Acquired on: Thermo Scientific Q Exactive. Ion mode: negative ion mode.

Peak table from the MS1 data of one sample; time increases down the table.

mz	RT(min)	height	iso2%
250.982	7.24	1.8e5	-
114.020	7.24	9.7e4	-
189.861	7.24	5.7e4	-
187.061	7.24	4.3e4	-
171.139	7.26	4.0e5	-
115.071	7.26	2.2e5	-
389.291	7.26	2.1e5	-
148.040	7.26	1.9e5	-
263.063	7.26	1.3e5	-
134.036	7.26	8.8e4	-
209.934	7.26	8.7e4	-
286.912	7.26	6.6e4	-
252.979	7.26	6.4e4	-
182.057	7.26	6.0e4	-
211.036	7.26	4.7e4	-
265.061	7.26	4.6e4	-
154.062	7.29	2.9e5	-
89.043	7.29	1.5e5	-
152.035	7.29	1.3e5	-
99.045	7.29	5.6e4	-
113.055	7.31	1.1e5	-
79.939	7.31	7.4e4	-
232.925	7.31	6.7e4	-
129.092	7.33	3.9e5	-
243.082	7.33	3.2e5	-
199.170	7.33	3.1e5	-
111.020	7.33	2.3e5	-
235.072	7.33	2.2e5	-
121.944	7.33	1.2e5	-
235.954	7.33	1.2e5	-
258.848	7.33	6.5e4	-
94.951	7.33	5.4e4	-
250.835	7.33	5.3e4	-
183.069	7.33	4.5e4	-
104.034	7.33	3.7e4	-
306.058	7.36	2.5e5	-
110.025	7.36	6.4e4	-
303.084	7.36	6.1e4	-
256.851	7.36	5.6e4	-
95.010	7.36	5.0e4	-
132.921	7.36	4.6e4	-
141.056	7.36	4.5e4	-
95.980	7.38	1.8e5	-
156.999	7.38	9.3e4	-
135.031	7.38	4.4e4	-
321.103	7.38	4.1e4	-
135.048	7.38	4.0e4	-
157.077	7.38	3.9e4	-
248.838	7.38	3.8e4	-
112.052	7.41	4.1e5	-
119.947	7.41	3.7e5	-
98.061	7.41	1.9e5	-
390.295	7.41	4.8e4	-
246.056	7.43	3.6e5	-
138.020	7.43	3.1e5	-
156.001	7.46	1.2e5	-
302.066	7.46	9.6e4	-
144.111	7.46	9.6e4	-
261.067	7.46	8.6e4	-
326.111	7.46	8.0e4	-
145.051	7.46	7.3e4	-
200.889	7.46	7.1e4	-
95.010	7.46	5.4e4	-
96.977	7.48	1.3e5	-
198.892	7.48	1.1e5	-
159.066	7.48	6.7e4	-
151.063	7.48	4.3e4	-
86.000	7.50	1.5e5	-
94.951	7.50	5.1e4	-
156.965	7.58	8.3e4	-
176.984	7.60	1.4e5	-
176.002	7.60	9.3e4	-
238.885	7.60	7.5e4	-
304.857	7.60	4.4e4	-
240.882	7.63	4.5e4	-
81.046	7.63	3.7e4	-
141.070	7.67	1.1e5	-
165.078	7.67	4.4e4	-
103.006	7.67	4.2e4	-
140.963	7.70	1.2e5	-
214.995	7.70	7.2e4	-
103.073	7.70	5.5e4	-
114.031	7.72	1.0e5	-
97.004	7.72	9.2e4	-
255.089	7.75	1.1e5	-
375.131	7.75	6.9e4	-
435.152	7.75	6.4e4	-
182.923	7.75	4.9e4	-
141.071	7.77	1.3e5	-
185.043	7.77	7.9e4	-
114.936	7.77	4.1e4	-
94.005	7.79	9.5e4	-
150.887	7.79	7.8e4	-
151.061	7.79	6.5e4	-
249.052	7.79	6.2e4	-
136.863	7.79	3.6e4	-
313.098	7.82	6.2e4	-
126.905	7.84	3.6e5	-
176.984	7.84	1.2e5	-
196.994	7.84	9.9e4	-
156.005	7.84	5.3e4	-
134.973	7.84	4.3e4	-
359.152	7.89	9.6e4	-
205.098	7.92	3.3e5	-
246.898	7.92	9.9e4	-
307.113	7.92	7.8e4	-
235.073	7.94	8.9e4	-
281.108	7.94	6.7e4	-
163.082	7.99	5.9e4	-
145.050	8.01	6.2e4	-
210.041	8.01	4.5e4	-
180.926	8.04	1.6e5	-
140.963	8.04	1.4e5	-
144.975	8.04	3.9e4	-
145.971	8.06	4.0e4	-
118.952	8.06	3.9e4	-
162.960	8.09	2.0e5	-
141.071	8.09	1.2e5	-
286.891	8.09	6.4e4	-
262.929	8.09	4.8e4	-
222.937	8.14	7.9e4	-
94.951	8.14	3.9e4	-
218.006	8.16	8.7e4	-
100.986	8.16	4.5e4	-
259.113	8.21	8.3e4	-
88.040	8.23	3.5e5	-
112.986	8.23	2.7e5	-
151.026	8.23	4.2e4	-
183.005	8.26	8.4e4	-
320.026	8.26	5.5e4	-
302.060	8.26	3.9e4	-
240.085	8.28	2.4e5	-
141.070	8.28	1.6e5	-
219.101	8.28	1.6e5	-
194.046	8.28	1.2e5	-
298.044	8.28	1.1e5	-
459.196	8.28	9.7e4	-
445.200	8.28	8.9e4	-
382.110	8.28	8.2e4	-
346.050	8.28	6.1e4	-
368.032	8.28	5.0e4	-
322.077	8.30	2.6e5	-
303.081	8.30	2.6e5	-
276.062	8.30	2.4e5	32
322.089	8.30	1.8e5	-
244.100	8.30	1.0e5	-
364.124	8.30	6.4e4	-
318.029	8.30	5.9e4	-
321.081	8.30	5.6e4	-
262.067	8.30	5.2e4	-
344.071	8.30	4.5e4	-
218.002	8.33	3.7e5	-
115.007	8.33	6.1e4	-
153.103	8.33	5.8e4	-
218.207	8.35	2.4e5	-
140.964	8.35	1.7e5	-
181.073	8.38	1.3e5	-
165.041	8.38	3.9e4	-
336.136	8.40	8.3e4	-
151.061	8.40	6.4e4	-
123.989	8.42	7.6e4	-
223.020	8.45	1.6e5	-
101.981	8.45	6.0e4	-
305.018	8.45	4.2e4	-
228.932	8.50	1.7e5	-
127.001	8.50	1.6e5	-
143.991	8.50	1.1e5	-
270.943	8.50	1.0e5	-
139.015	8.50	6.7e4	-
294.904	8.50	6.2e4	-
310.935	8.50	4.5e4	-
334.897	8.50	4.1e4	-
240.964	8.50	3.9e4	-
207.945	8.50	3.8e4	-
204.971	8.52	2.2e5	-
246.981	8.52	1.2e5	-
188.939	8.52	1.1e5	-
286.974	8.52	5.3e4	-
152.996	8.55	2.8e5	-
176.984	8.55	8.2e4	-
142.996	8.55	5.7e4	-
280.957	8.55	3.8e4	-
140.963	8.57	1.7e5	-
256.996	8.57	5.8e4	-
164.005	8.59	2.2e5	-
160.062	8.59	9.5e4	-
145.051	8.59	7.5e4	-
307.068	8.62	1.3e5	-
72.009	8.62	7.8e4	-
161.036	8.62	7.7e4	-
331.029	8.62	6.6e4	-
283.023	8.62	5.9e4	-
367.089	8.62	4.6e4	-
225.065	8.64	3.4e5	-
202.989	8.64	1.4e5	-
234.981	8.64	6.8e4	-
125.036	8.64	4.7e4	-
164.101	8.64	4.2e4	-
285.086	8.66	4.2e5	-
142.066	8.66	2.9e5	-
261.041	8.66	2.0e5	-
141.070	8.66	1.6e5	-
288.060	8.66	9.2e4	-
130.066	8.66	6.7e4	-
158.939	8.66	6.5e4	-
159.093	8.66	5.7e4	-
199.134	8.66	5.4e4	-
186.056	8.66	5.3e4	-
164.040	8.66	4.8e4	-
114.936	8.66	4.4e4	-
160.936	8.66	4.0e4	-
121.072	8.66	3.9e4	-
249.049	8.69	3.7e5	-
116.929	8.69	3.2e5	-
135.045	8.69	2.4e5	-
368.162	8.69	2.3e5	-
204.080	8.69	1.6e5	-
253.033	8.69	1.4e5	-
429.154	8.69	1.2e5	-
169.087	8.69	1.2e5	-
302.107	8.69	1.0e5	-
218.094	8.69	8.8e4	-
263.038	8.69	8.3e4	-
232.069	8.69	7.8e4	-
278.000	8.69	7.1e4	-
165.050	8.69	6.1e4	-
577.205	8.69	6.0e4	-
117.035	8.69	6.0e4	-
299.071	8.69	5.9e4	-
407.173	8.69	5.4e4	-
98.949	8.69	5.0e4	-
449.084	8.69	4.5e4	-
379.045	8.69	4.4e4	-
166.062	8.69	4.4e4	-
236.953	8.69	3.9e4	-
448.102	8.69	3.9e4	-
182.989	8.69	3.8e4	-
123.009	8.69	3.7e4	-
260.060	8.71	3.8e5	-
390.144	8.71	3.3e5	-
118.066	8.71	3.1e5	-
125.900	8.71	3.0e5	-
119.050	8.71	3.0e5	-
222.030	8.71	3.0e5	32
248.054	8.71	2.1e5	22
286.067	8.71	2.0e5	-
130.051	8.71	1.6e5	-
72.009	8.71	1.3e5	-
391.125	8.71	1.1e5	-
280.013	8.71	1.1e5	-
412.126	8.71	9.9e4	-
127.040	8.71	9.0e4	-
433.136	8.71	6.8e4	-
186.104	8.71	6.8e4	-
235.974	8.71	6.4e4	-
136.862	8.71	5.6e4	-
196.073	8.71	5.3e4	-
472.147	8.71	5.1e4	-
341.031	8.71	5.1e4	-
484.102	8.71	4.9e4	-
78.919	8.71	4.8e4	-
200.048	8.71	4.3e4	-
329.151	8.73	3.9e5	-
322.061	8.73	2.9e5	-
125.899	8.73	2.6e5	-
262.049	8.73	1.2e5	-
306.084	8.73	1.2e5	-
328.078	8.73	1.1e5	-
145.051	8.73	9.2e4	-
385.071	8.73	6.1e4	-
338.037	8.73	5.7e4	-
282.008	8.73	5.2e4	-
385.109	8.73	5.0e4	-
367.107	8.73	4.5e4	-
115.921	8.73	4.4e4	-
169.050	8.73	4.1e4	-
262.023	8.73	4.1e4	-
196.025	8.73	3.8e4	-
126.905	8.76	4.4e5	-
134.866	8.76	2.1e5	-
146.046	8.76	1.9e5	-
135.971	8.76	1.5e5	-
146.061	8.76	1.4e5	-
151.040	8.76	1.2e5	-
457.097	8.76	7.6e4	-
105.979	8.76	6.2e4	-
538.193	8.76	6.0e4	-
157.077	8.76	5.6e4	-
344.027	8.76	4.8e4	-
134.025	8.76	3.9e4	-
136.863	8.78	1.1e5	-
72.009	8.78	1.1e5	-
280.050	8.78	1.1e5	-
95.025	8.78	9.8e4	-
250.145	8.78	7.2e4	-
130.034	8.78	6.9e4	-
239.060	8.78	4.7e4	-
147.066	8.78	4.5e4	-
157.051	8.78	4.4e4	-
125.061	8.78	3.8e4	-
73.029	8.80	3.8e5	-
134.865	8.80	3.3e5	-
143.071	8.80	1.9e5	-
102.020	8.80	1.2e5	-
233.057	8.80	9.4e4	-
146.989	8.80	9.0e4	-
352.039	8.80	6.4e4	-
165.056	8.80	4.1e4	-
173.118	8.80	3.7e4	-
115.004	8.80	3.7e4	-
126.905	8.83	4.2e5	-
122.033	8.83	2.2e5	-
165.006	8.83	1.4e5	-
127.897	8.83	1.2e5	-
189.070	8.83	9.0e4	-
238.040	8.83	7.4e4	-
146.988	8.83	7.0e4	-
180.030	8.83	4.6e4	-
327.995	8.83	4.2e4	-
113.036	8.83	4.0e4	-
130.061	8.85	1.3e5	-
236.971	8.85	1.1e5	-
137.036	8.85	1.1e5	-
148.952	8.85	6.8e4	-
376.001	8.85	5.2e4	-
362.054	8.85	4.4e4	-
88.998	8.85	4.2e4	-
78.919	8.85	3.7e4	-
162.056	8.85	3.7e4	-
310.029	8.88	9.8e4	-
73.029	8.90	3.9e5	-
202.029	8.92	6.9e4	-
89.051	8.92	4.0e4	-
260.083	8.95	6.9e4	-
270.943	8.95	6.4e4	-
114.936	8.95	5.4e4	-
246.981	8.97	1.0e5	-
180.926	8.97	7.1e4	-
220.996	8.97	6.4e4	-
123.989	8.97	5.9e4	-
299.006	8.97	4.8e4	-
256.996	8.97	4.7e4	-
246.898	8.97	4.3e4	-
164.005	9.00	4.2e5	-
119.035	9.00	1.8e5	-
228.932	9.00	1.2e5	-
188.939	9.00	9.0e4	-
110.036	9.02	4.9e4	-
242.078	9.04	2.4e5	-
113.061	9.04	1.3e5	-
207.077	9.04	5.0e4	-
190.051	9.04	4.2e4	-
269.249	9.07	9.5e4	-
183.103	9.07	9.1e4	-
190.043	9.07	8.7e4	-
411.107	9.07	7.8e4	-
317.148	9.09	1.6e5	-
199.055	9.09	1.2e5	-
122.025	9.09	8.8e4	-
89.926	9.09	6.6e4	-
171.083	9.09	4.9e4	-
127.997	9.09	4.1e4	-
288.077	9.11	4.3e5	-
188.046	9.11	3.1e5	-
246.066	9.11	2.2e5	-
265.075	9.11	1.5e5	-
293.176	9.11	1.4e5	-
117.075	9.11	1.1e5	-
448.196	9.11	1.1e5	-
317.140	9.11	1.1e5	-
213.186	9.11	9.8e4	-
185.118	9.11	7.5e4	-
147.946	9.11	6.5e4	-
165.041	9.11	6.4e4	-
319.097	9.11	6.2e4	-
436.240	9.11	5.8e4	-
227.075	9.11	5.6e4	-
450.191	9.11	5.6e4	-
115.921	9.11	5.2e4	-
76.039	9.11	5.1e4	-
214.070	9.14	3.4e5	-
281.249	9.14	3.3e5	-
357.109	9.14	3.0e5	-
252.083	9.14	2.5e5	-
272.099	9.14	2.1e5	-
325.184	9.14	1.2e5	-
389.128	9.14	9.9e4	-
339.200	9.14	8.8e4	-
297.244	9.14	7.9e4	-
145.050	9.14	7.5e4	-
310.043	9.14	7.3e4	-
215.010	9.14	6.8e4	-
307.047	9.14	6.0e4	-
343.173	9.14	5.2e4	-
198.075	9.14	5.2e4	-
227.202	9.16	2.5e5	-
317.102	9.16	2.1e5	-
204.055	9.16	1.6e5	-
323.157	9.16	1.5e5	-
85.029	9.16	1.5e5	-
